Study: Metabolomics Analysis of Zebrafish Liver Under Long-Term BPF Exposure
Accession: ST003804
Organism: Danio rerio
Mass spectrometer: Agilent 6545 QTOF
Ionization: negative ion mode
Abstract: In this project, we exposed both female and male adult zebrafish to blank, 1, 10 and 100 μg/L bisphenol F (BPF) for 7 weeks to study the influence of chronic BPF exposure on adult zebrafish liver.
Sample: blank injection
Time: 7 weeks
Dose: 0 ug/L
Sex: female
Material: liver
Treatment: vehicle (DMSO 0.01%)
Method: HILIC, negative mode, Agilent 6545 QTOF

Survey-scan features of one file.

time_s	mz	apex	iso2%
60	305.179	1.1e3	-
60	555.273	6.4e2	-
60	343.228	6.4e2	-
60	297.244	5.4e2	-
60	621.400	5.1e2	-
61	255.234	1.4e5	1
61	253.218	5.1e3	-
61	241.218	9.9e2	-
61	269.139	8.7e2	-
61	269.249	8.7e2	-
61	267.234	8.3e2	-
61	275.202	6.3e2	-
61	536.505	6.1e2	-
61	251.203	4.7e2	-
62	293.177	4.0e4	2
62	786.508	2.8e3	-
62	227.202	2.3e3	-
62	295.228	5.4e2	-
62	236.106	5.0e2	-
63	515.306	5.4e4	4
63	762.509	2.3e4	-
63	790.540	1.4e4	22
63	764.523	1.1e4	13
63	788.523	6.6e3	-
63	736.492	5.0e3	18
63	938.555	1.6e3	-
63	746.512	1.2e3	-
63	940.568	1.2e3	-
63	760.492	7.3e2	-
63	814.535	6.2e2	-
64	866.559	3.3e5	19
64	892.572	4.7e4	-
64	894.586	2.2e4	12
64	890.556	1.8e4	-
64	850.561	1.8e4	28
64	864.540	1.0e4	-
64	912.540	3.3e3	-
64	876.575	2.4e3	63
64	880.572	2.3e3	-
64	914.553	1.7e3	-
64	888.539	1.3e3	-
64	920.601	1.3e3	-
64	874.560	1.1e3	-
64	918.585	1.1e3	-
64	916.569	1.1e3	-
64	199.172	1.0e3	-
64	776.527	7.7e2	-
64	716.523	5.6e2	-
65	820.573	8.2e4	6
65	840.542	6.3e4	19
65	818.557	2.7e4	-
65	844.571	9.3e3	-
65	846.586	7.7e3	-
65	804.575	4.0e3	24
65	824.545	3.5e3	-
65	848.600	3.1e3	-
65	816.544	2.4e3	-
65	802.559	1.6e3	-
65	828.574	9.6e2	-
65	854.566	9.5e2	-
65	848.544	7.9e2	-
65	838.527	7.4e2	-
65	834.583	6.9e2	-
65	830.584	6.0e2	-
65	832.573	5.7e2	-
65	862.525	4.9e2	-
66	794.555	1.1e3	-
67	171.140	2.1e3	-
67	248.096	6.7e2	-
68	157.124	1.6e4	-
70	545.312	8.3e2	-
70	116.935	4.7e2	-
72	531.299	1.3e6	6
72	112.986	4.9e3	-
72	529.282	4.3e3	-
72	763.555	3.1e3	12
72	143.108	1.4e3	-
72	68.996	8.0e2	-
72	381.199	5.5e2	-
72	362.162	4.8e2	-
73	498.285	3.2e3	-
73	155.071	4.6e2	-
74	220.064	6.7e3	-
74	185.009	2.0e3	-
74	481.233	5.8e2	-
74	238.108	4.8e2	-
75	584.354	2.6e4	-
75	628.322	1.8e4	13
75	524.275	7.2e3	-
75	568.264	1.5e3	-
75	610.367	1.2e3	-
75	526.288	9.0e2	-
75	612.326	9.0e2	-
75	608.353	7.8e2	-
75	182.046	7.2e2	-
75	352.284	6.9e2	-
75	325.182	5.5e2	-
75	329.232	4.8e2	-
76	556.325	2.3e5	2
76	582.339	4.3e4	-
76	540.328	1.2e4	-
76	580.323	1.2e4	-
76	129.056	6.6e3	-
76	480.307	5.6e3	-
76	409.234	4.8e3	-
76	602.306	3.5e3	-
76	617.270	3.1e3	-
76	619.285	2.4e3	-
76	478.291	2.4e3	-
76	498.261	2.2e3	-
76	566.343	2.1e3	-
76	570.339	2.1e3	-
76	568.358	1.7e3	-
76	237.124	1.7e3	-
76	103.041	1.6e3	-
76	435.249	1.4e3	-
76	262.075	9.5e2	-
76	290.106	4.8e2	-
77	91.023	9.7e3	-
77	452.277	4.5e3	-
77	514.284	4.1e3	-
77	115.077	1.1e3	-
77	597.303	9.2e2	-
78	234.081	2.7e3	-
78	228.035	1.1e3	-
79	84.010	2.5e3	-
79	88.989	1.1e3	-
79	169.099	6.1e2	-
80	213.965	8.3e2	-
80	215.057	5.6e2	-
80	184.062	5.2e2	-
81	170.998	7.9e2	-
81	208.935	6.1e2	-
82	705.266	1.9e4	13
82	172.959	3.6e3	-
82	783.242	8.8e2	-
82	232.926	4.8e2	-
83	154.949	5.7e2	-
86	784.244	5.2e2	-
88	125.900	7.2e2	-
88	562.873	4.6e2	-
90	560.875	1.2e3	-
90	123.903	9.8e2	-
91	105.937	7.0e2	-
93	428.836	6.1e2	-
94	426.838	7.6e2	-
95	121.031	5.7e2	-
96	485.134	5.5e2	-
98	337.906	7.3e3	-
98	339.904	2.6e3	-
98	139.009	5.2e2	-
99	336.899	1.3e3	-
100	258.921	2.2e3	-
100	325.184	1.4e3	-
100	135.972	8.2e2	-
100	100.986	7.1e2	-
100	194.906	6.1e2	-
101	820.568	2.1e3	-
101	198.954	1.1e3	-
101	840.537	8.2e2	-
101	762.505	5.1e2	-
101	894.582	4.9e2	-
102	166.055	7.2e3	5
102	866.553	4.1e3	22
102	311.169	1.8e3	-
102	205.867	9.8e2	-
102	339.200	7.7e2	-
102	213.056	6.2e2	-
102	276.932	5.9e2	-
102	790.536	5.6e2	-
102	257.925	5.0e2	-
103	203.869	9.7e2	-
103	297.153	7.6e2	-
103	818.552	6.3e2	-
103	883.532	5.6e2	-
104	116.935	3.2e3	-
104	265.148	5.2e2	-
105	182.989	8.8e2	-
106	112.986	1.4e3	-
107	248.974	8.7e4	-
107	114.937	6.7e3	-
107	742.384	2.0e3	17
107	827.245	1.0e3	-
107	553.279	1.0e3	-
107	293.177	6.3e2	-
108	531.300	3.8e5	4
108	529.282	1.4e3	-
108	239.141	5.2e2	-
108	96.974	4.9e2	-
109	628.323	1.5e3	-
109	242.049	1.2e3	-
109	517.283	8.5e2	-
109	238.109	7.6e2	-
110	556.327	8.8e4	-
110	228.034	6.9e3	-
110	582.340	6.6e3	-
110	540.330	5.1e3	-
110	237.125	5.1e3	-
110	316.286	4.7e3	-
110	584.355	4.1e3	-
110	129.020	3.2e3	-
110	580.325	2.9e3	-
110	115.041	2.8e3	-
110	238.076	2.0e3	-
110	87.009	9.0e2	-
110	241.072	6.9e2	-
110	570.343	6.5e2	-
111	121.042	3.7e4	-
111	514.285	1.9e4	-
111	617.273	6.3e3	-
111	452.278	5.6e3	-
111	547.295	5.6e3	-
111	619.288	4.2e3	-
111	568.268	2.7e3	-
111	101.062	1.6e3	-
111	599.319	1.6e3	-
111	115.077	1.4e3	-
112	91.023	9.6e3	-
112	236.060	2.3e3	-
112	192.035	9.8e2	-
112	123.903	5.4e2	-
112	308.118	5.0e2	-
113	134.048	6.8e2	-
114	224.061	1.3e3	-
114	467.265	4.8e2	-
115	117.057	2.1e3	-
115	275.595	1.1e3	-
115	121.031	1.0e3	-
116	556.368	1.7e3	-
116	730.332	8.2e2	-
116	210.008	6.9e2	-
118	95.982	1.2e3	-
119	133.993	2.4e3	-
119	74.992	5.9e2	-
121	280.087	1.6e3	-
122	215.040	6.1e2	-
123	498.326	3.3e3	-
124	672.291	1.2e3	21
129	234.082	1.3e4	4
129	177.024	9.1e2	-
130	145.015	2.6e3	-
130	105.039	5.1e2	-
131	408.047	3.3e3	12
133	232.550	9.6e2	-
133	319.533	5.7e2	-
134	231.550	9.0e3	-
135	111.021	1.8e3	-
135	110.977	1.8e3	-
135	318.533	1.4e3	-
135	87.046	6.5e2	-
136	82.955	1.0e3	-
136	105.971	4.9e2	-
138	267.045	5.7e2	-
141	210.046	2.2e3	-
143	185.010	9.7e2	-
143	173.959	4.7e2	-
145	208.936	7.5e2	-
145	232.926	7.1e2	-
145	169.099	5.0e2	-
145	310.903	4.7e2	-
146	103.042	4.2e3	-
146	224.543	1.4e3	-
147	539.250	7.5e2	-
149	172.959	3.7e3	-
149	396.866	8.7e2	-
150	474.843	1.0e3	-
150	87.010	7.3e2	-
150	135.946	6.1e2	-
151	336.900	3.2e3	-
151	338.899	6.4e2	-
151	154.949	5.8e2	-
154	414.877	1.1e3	-
154	96.979	9.7e2	-
155	537.234	4.8e2	-
156	335.902	7.7e2	-
158	195.034	7.9e2	-
159	126.906	5.5e2	-
160	189.005	6.3e2	-
163	235.955	2.2e3	-
163	339.927	6.1e2	-
164	273.077	4.8e2	-
166	329.086	7.5e2	-
167	101.025	5.6e2	-
170	266.091	6.4e2	-
171	134.048	4.8e3	-
172	531.067	1.5e3	-
172	448.041	7.2e2	-
174	357.102	1.3e4	5
174	178.048	7.8e2	-
177	92.024	4.7e2	-
178	221.031	2.6e3	-
179	117.021	1.5e3	-
179	91.041	9.2e2	-
179	394.996	6.7e2	-
180	263.024	4.8e3	-
184	166.019	6.6e3	-
186	396.866	6.8e2	-
189	474.843	7.1e2	-
190	414.877	7.2e2	-
191	343.087	2.8e3	-
191	111.021	2.0e3	-
193	425.014	5.3e2	-
194	208.936	5.4e2	-
195	369.995	4.9e2	-
196	210.046	1.0e4	5
196	196.030	9.9e3	5
196	384.010	6.9e2	-
197	76.971	1.4e3	-
198	103.041	7.9e2	-
200	336.900	2.5e3	-
204	232.926	6.3e2	-
205	135.032	8.0e2	-
206	400.055	9.2e2	-
207	89.026	2.0e4	-
207	218.105	7.9e3	-
208	270.976	5.1e2	-
209	389.092	1.0e3	-
210	392.069	2.4e3	-
213	193.073	4.9e2	-
215	145.015	1.5e3	-
215	250.077	9.4e2	-
215	73.031	7.8e2	-
215	335.903	6.0e2	-
215	281.015	5.1e2	-
216	177.041	2.5e3	-
217	127.005	7.7e2	-
217	351.006	7.5e2	-
218	169.019	5.4e3	-
218	117.021	5.6e2	-
219	88.989	4.8e2	-
220	160.063	1.6e3	-
221	194.907	1.5e3	-
222	369.068	9.1e2	-
225	352.089	4.6e2	-
226	228.994	7.7e2	-
228	152.003	1.3e4	5
228	191.021	1.6e3	-
229	226.998	1.7e3	-
229	344.030	9.6e2	-
229	347.026	4.8e2	-
231	365.037	4.9e2	-
232	135.946	5.7e2	-
233	129.020	2.3e3	-
233	99.010	1.7e3	-
233	372.971	8.4e2	-
233	111.010	7.5e2	-
233	190.037	5.4e2	-
233	546.937	5.2e2	-
234	173.010	2.2e3	-
234	338.037	1.2e3	-
234	170.998	9.8e2	-
234	112.989	9.2e2	-
235	189.005	5.0e2	-
236	164.073	2.8e3	-
236	356.099	8.1e2	-
236	85.030	5.3e2	-
239	147.031	5.1e2	-
241	169.099	1.3e3	-
241	149.047	1.2e3	-
241	293.177	5.4e2	-
243	178.074	1.8e4	-
243	162.078	1.7e3	-
243	134.084	7.4e2	-
244	116.073	7.4e3	-
247	384.153	1.3e3	-
248	130.088	1.1e4	-
249	267.075	1.6e4	-
249	135.033	1.2e4	-
250	202.110	1.3e3	-
250	470.190	6.6e2	-
251	158.120	1.8e3	-
251	264.110	8.8e2	-
251	204.089	7.8e2	-
252	160.099	2.0e3	-
252	393.073	1.0e3	-
252	144.104	6.4e2	-
258	320.093	1.5e3	-
258	346.082	5.1e2	-
260	537.666	7.0e2	-
265	317.019	3.1e3	-
267	298.958	9.9e3	10
267	315.004	8.5e2	-
267	324.953	5.6e2	-
271	376.935	1.8e3	-
272	140.987	4.7e2	-
273	91.005	1.8e3	-
275	124.993	1.7e5	2
275	128.037	5.7e3	-
275	79.958	2.2e3	-
276	315.040	4.4e3	-
276	144.031	7.9e2	-
278	189.042	1.2e4	-
278	148.045	1.2e3	-
278	137.988	7.4e2	-
279	179.057	4.6e3	-
279	146.047	2.7e3	-
279	203.084	1.5e3	-
280	151.028	1.2e3	-
280	129.020	1.2e3	-
280	322.010	6.0e2	-
